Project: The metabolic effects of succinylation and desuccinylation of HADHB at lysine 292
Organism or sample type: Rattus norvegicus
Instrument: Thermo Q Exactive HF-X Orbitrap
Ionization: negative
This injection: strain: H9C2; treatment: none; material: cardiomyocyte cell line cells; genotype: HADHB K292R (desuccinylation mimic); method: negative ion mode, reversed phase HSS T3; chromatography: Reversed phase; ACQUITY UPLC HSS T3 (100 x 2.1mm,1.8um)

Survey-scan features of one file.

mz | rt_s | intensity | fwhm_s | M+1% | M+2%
157.0509 | 423 | 2.0e6 | 4 | - | -
134.0349 | 423 | 1.8e6 | 5 | - | -
769.5017 | 423 | 1.7e6 | 20 | 32 | -
91.0291 | 423 | 1.6e6 | 3 | - | -
122.0353 | 423 | 1.6e6 | 3 | - | -
133.0130 | 423 | 1.3e6 | 18 | - | -
107.0242 | 423 | 1.3e6 | 4 | - | -
136.0505 | 423 | 1.2e6 | 3 | - | -
259.1907 | 423 | 1.1e6 | 5 | - | -
124.0505 | 423 | 1.0e6 | 10 | - | -
167.0194 | 423 | 9.4e5 | 5 | - | -
179.0341 | 423 | 8.6e5 | 31 | - | -
108.0194 | 423 | 8.3e5 | 5 | - | -
136.9635 | 423 | 8.0e5 | 10 | - | -
127.0173 | 423 | 7.7e5 | 20 | - | -
407.2554 | 423 | 7.1e5 | 19 | - | -
96.0080 | 423 | 6.7e5 | 17 | - | -
278.1852 | 423 | 6.7e5 | 4 | - | -
160.9427 | 423 | 6.5e5 | 18 | - | -
413.3629 | 423 | 5.4e5 | 7 | - | -
79.9564 | 423 | 5.0e5 | 20 | - | -
187.0607 | 423 | 4.9e5 | 8 | - | -
271.1919 | 423 | 4.7e5 | 10 | - | -
140.9930 | 423 | 4.3e5 | 14 | - | -
602.0507 | 423 | 4.2e5 | 10 | - | -
112.0029 | 423 | 3.5e5 | 12 | - | -
372.3026 | 424 | 3.4e6 | 6 | 30 | 34
131.0350 | 424 | 2.6e6 | 5 | - | -
527.0264 | 424 | 2.3e6 | 10 | 44 | 27
160.9365 | 424 | 1.8e6 | 14 | - | -
350.8964 | 424 | 1.8e6 | 19 | - | -
171.0664 | 424 | 1.4e6 | 5 | - | -
348.8999 | 424 | 1.1e6 | 29 | - | -
314.9390 | 424 | 1.1e6 | 25 | - | -
139.9436 | 424 | 1.0e6 | 16 | - | -
352.8935 | 424 | 9.3e5 | 21 | - | -
511.3014 | 424 | 9.2e5 | 24 | - | -
144.9906 | 424 | 8.9e5 | 33 | - | -
112.9363 | 424 | 8.7e5 | 14 | - | -
138.8889 | 424 | 8.6e5 | 9 | - | -
437.2639 | 424 | 6.7e5 | 15 | - | -
356.2630 | 424 | 6.4e5 | 17 | - | -
435.0016 | 424 | 6.0e5 | 25 | - | -
429.3042 | 424 | 5.5e5 | 5 | - | -
353.2687 | 424 | 5.4e5 | 11 | - | -
126.9039 | 424 | 5.3e5 | 18 | - | -
466.9565 | 424 | 4.8e5 | 4 | - | -
841.4917 | 424 | 4.4e5 | 10 | - | -
273.2061 | 424 | 4.2e5 | 5 | - | -
475.3654 | 424 | 4.2e5 | 17 | - | -
127.0027 | 424 | 3.6e5 | 11 | - | -
156.9435 | 425 | 3.3e6 | 14 | - | -
137.8909 | 425 | 2.5e6 | 15 | - | -
183.0037 | 425 | 1.7e6 | 43 | - | -
770.4996 | 425 | 6.8e5 | 14 | - | -
114.9483 | 425 | 5.8e5 | 11 | - | -
175.0613 | 425 | 5.4e5 | 11 | - | -
135.9697 | 425 | 2.3e6 | 18 | - | -
180.9889 | 425 | 2.1e6 | 42 | - | -
257.2113 | 425 | 1.3e6 | 13 | - | -
505.0493 | 425 | 1.2e6 | 19 | - | -
381.1403 | 425 | 9.8e5 | 6 | - | -
351.1844 | 425 | 8.3e5 | 19 | - | -
848.4528 | 425 | 8.3e5 | 8 | - | -
276.1591 | 425 | 8.1e5 | 3 | - | -
300.0262 | 425 | 7.0e5 | 16 | - | -
109.9818 | 425 | 6.2e5 | 10 | - | -
360.2199 | 425 | 6.2e5 | 9 | - | -
115.9195 | 425 | 5.4e5 | 9 | - | -
693.0971 | 425 | 4.6e5 | 6 | - | -
714.5115 | 425 | 4.4e5 | 5 | - | -
263.1646 | 426 | 3.4e6 | 5 | - | -
477.3421 | 426 | 1.4e6 | 2 | - | -
334.1649 | 426 | 8.7e5 | 3 | - | -
275.1682 | 426 | 8.6e5 | 11 | - | -
314.2518 | 426 | 7.7e5 | 30 | - | -
390.2678 | 426 | 6.7e5 | 12 | - | -
339.1394 | 426 | 5.4e5 | 4 | - | -
282.9944 | 426 | 5.1e5 | 13 | - | -
89.0266 | 426 | 4.9e5 | 6 | - | -
561.0345 | 426 | 4.2e5 | 8 | - | -
361.1870 | 427 | 4.3e6 | 4 | 32 | -
309.2433 | 427 | 9.0e5 | 8 | - | -
233.1027 | 427 | 8.5e5 | 3 | - | -
465.3395 | 427 | 7.3e5 | 5 | - | -
523.0619 | 427 | 6.0e5 | 11 | - | -
846.4400 | 427 | 5.2e5 | 8 | - | -
776.5507 | 427 | 4.3e5 | 21 | - | -
408.9451 | 427 | 4.1e5 | 15 | - | -
123.0078 | 427 | 4.1e5 | 8 | - | -
413.0362 | 427 | 3.8e5 | 11 | - | -
327.2535 | 428 | 2.8e6 | 5 | - | -
307.1209 | 428 | 2.6e6 | 5 | 22 | 12
323.1704 | 428 | 6.6e5 | 5 | - | -
283.1103 | 428 | 6.5e5 | 14 | - | -
367.1963 | 428 | 6.5e5 | 3 | - | -
335.1529 | 428 | 6.3e5 | 4 | - | -
372.9878 | 428 | 5.6e5 | 7 | - | -
406.9482 | 428 | 5.6e5 | 6 | - | -
190.9477 | 428 | 5.4e5 | 14 | - | -
140.9821 | 428 | 4.9e5 | 15 | - | -
411.0401 | 428 | 4.4e5 | 9 | - | -
307.1579 | 428 | 4.2e5 | 13 | - | -
341.2694 | 428 | 1.2e6 | 8 | - | -
450.0544 | 428 | 7.9e5 | 8 | - | -
388.1541 | 428 | 7.4e5 | 7 | - | -
101.9821 | 428 | 5.2e5 | 8 | - | -
77.7913 | 428 | 3.7e5 | 8 | - | -
319.1942 | 429 | 2.4e6 | 14 | 23 | -
481.2554 | 429 | 8.6e5 | 13 | - | -
528.2695 | 429 | 5.5e5 | 7 | - | -
433.0113 | 429 | 5.2e5 | 3 | - | -
382.9042 | 429 | 4.0e5 | 7 | - | -
337.2359 | 429 | 4.0e5 | 8 | - | -
342.2685 | 429 | 3.7e5 | 8 | - | -
415.2924 | 430 | 3.6e6 | 4 | - | -
759.6410 | 430 | 3.1e6 | 3 | - | -
416.2988 | 430 | 2.2e6 | 3 | - | -
425.3194 | 430 | 2.2e6 | 4 | - | -
573.0876 | 430 | 2.0e6 | 4 | - | -
426.3235 | 430 | 1.5e6 | 4 | 44 | -
574.0899 | 430 | 1.4e6 | 4 | - | -
575.0880 | 430 | 1.2e6 | 4 | 59 | -
378.3084 | 430 | 1.1e6 | 3 | - | -
335.2363 | 430 | 8.6e5 | 6 | - | -
479.2390 | 430 | 8.1e5 | 4 | - | -
492.3472 | 430 | 6.6e5 | 4 | - | -
480.2443 | 430 | 6.4e5 | 3 | - | -
762.5148 | 430 | 6.2e5 | 13 | 62 | -
734.5130 | 430 | 5.5e5 | 9 | - | -
271.1923 | 430 | 5.3e5 | 6 | - | -
725.5245 | 430 | 5.1e5 | 20 | - | -
446.3309 | 430 | 4.4e5 | 18 | - | -
154.9646 | 430 | 4.3e5 | 8 | - | -
119.9749 | 430 | 4.0e5 | 18 | - | -
760.6427 | 431 | 3.7e6 | 3 | 68 | 29
299.2023 | 431 | 3.5e6 | 4 | 20 | -
417.2864 | 431 | 1.2e6 | 3 | - | -
418.2975 | 431 | 1.0e6 | 7 | - | -
771.5110 | 431 | 8.4e5 | 30 | - | -
421.3081 | 431 | 4.2e5 | 3 | - | -
384.9023 | 431 | 4.1e5 | 8 | - | -
788.5236 | 431 | 3.9e5 | 23 | - | -
138.9697 | 431 | 3.8e5 | 6 | - | -
94.8279 | 431 | 3.7e5 | 4 | - | -
237.1853 | 431 | 3.7e5 | 11 | - | -
819.5144 | 431 | 2.8e6 | 24 | - | -
225.1849 | 431 | 2.4e6 | 6 | 14 | -
480.3104 | 431 | 2.0e6 | 8 | 27 | -
793.5019 | 431 | 1.5e6 | 23 | 49 | -
281.1220 | 431 | 1.5e6 | 4 | - | -
764.5216 | 431 | 1.1e6 | 15 | - | -
745.5016 | 431 | 8.7e5 | 31 | - | -
555.2728 | 431 | 8.5e5 | 9 | - | -
96.9591 | 431 | 6.6e5 | 15 | - | -
743.4844 | 431 | 6.5e5 | 11 | 58 | -
821.5319 | 431 | 6.4e5 | 21 | - | -
348.2202 | 431 | 5.8e5 | 7 | - | -
698.5156 | 431 | 5.1e5 | 14 | - | -
400.9141 | 431 | 4.5e5 | 7 | - | -
767.5464 | 431 | 4.1e5 | 14 | - | -
377.2358 | 431 | 3.9e5 | 6 | - | -
583.0388 | 431 | 3.8e5 | 10 | - | -
333.2198 | 432 | 8.4e5 | 6 | - | -
396.9203 | 432 | 7.5e5 | 12 | - | -
398.9172 | 432 | 6.6e5 | 11 | - | -
413.1389 | 432 | 6.1e5 | 22 | - | -
796.5233 | 432 | 4.6e5 | 15 | - | -
377.0791 | 432 | 4.1e5 | 7 | - | -
335.2163 | 432 | 3.6e5 | 3 | - | -
450.2993 | 433 | 8.7e5 | 8 | - | -
546.2667 | 433 | 6.7e5 | 3 | - | -
740.5226 | 433 | 4.8e5 | 20 | - | -
130.0401 | 434 | 3.0e6 | 6 | - | -
133.0508 | 434 | 2.4e6 | 5 | - | -
92.0242 | 434 | 2.4e6 | 5 | - | -
172.0619 | 434 | 2.3e6 | 5 | - | -
157.0511 | 434 | 2.2e6 | 4 | - | -
90.0086 | 434 | 2.2e6 | 3 | - | -
699.4759 | 434 | 1.9e6 | 3 | - | -
118.0397 | 434 | 1.7e6 | 7 | - | -
147.0667 | 434 | 1.5e6 | 7 | - | -
186.0773 | 434 | 1.4e6 | 8 | - | -
213.0889 | 434 | 1.4e6 | 5 | - | -
122.0351 | 434 | 1.3e6 | 8 | - | -
91.0292 | 434 | 9.3e5 | 5 | - | -
121.0507 | 434 | 9.3e5 | 8 | - | -
198.0783 | 434 | 8.4e5 | 7 | - | -
158.0460 | 434 | 7.0e5 | 17 | - | -
205.0726 | 434 | 6.9e5 | 8 | - | -
124.0506 | 434 | 6.3e5 | 8 | - | -
275.2186 | 434 | 6.1e5 | 4 | - | -
149.0460 | 434 | 5.8e5 | 8 | - | -
179.0553 | 434 | 5.2e5 | 8 | - | -
214.1903 | 434 | 1.4e6 | 5 | - | -
257.2110 | 434 | 1.0e6 | 8 | - | -
361.2605 | 434 | 4.2e5 | 5 | - | -
431.1505 | 435 | 4.8e6 | 17 | 29 | 14
312.2617 | 435 | 4.4e5 | 6 | - | -
448.0634 | 436 | 3.1e6 | 8 | - | -
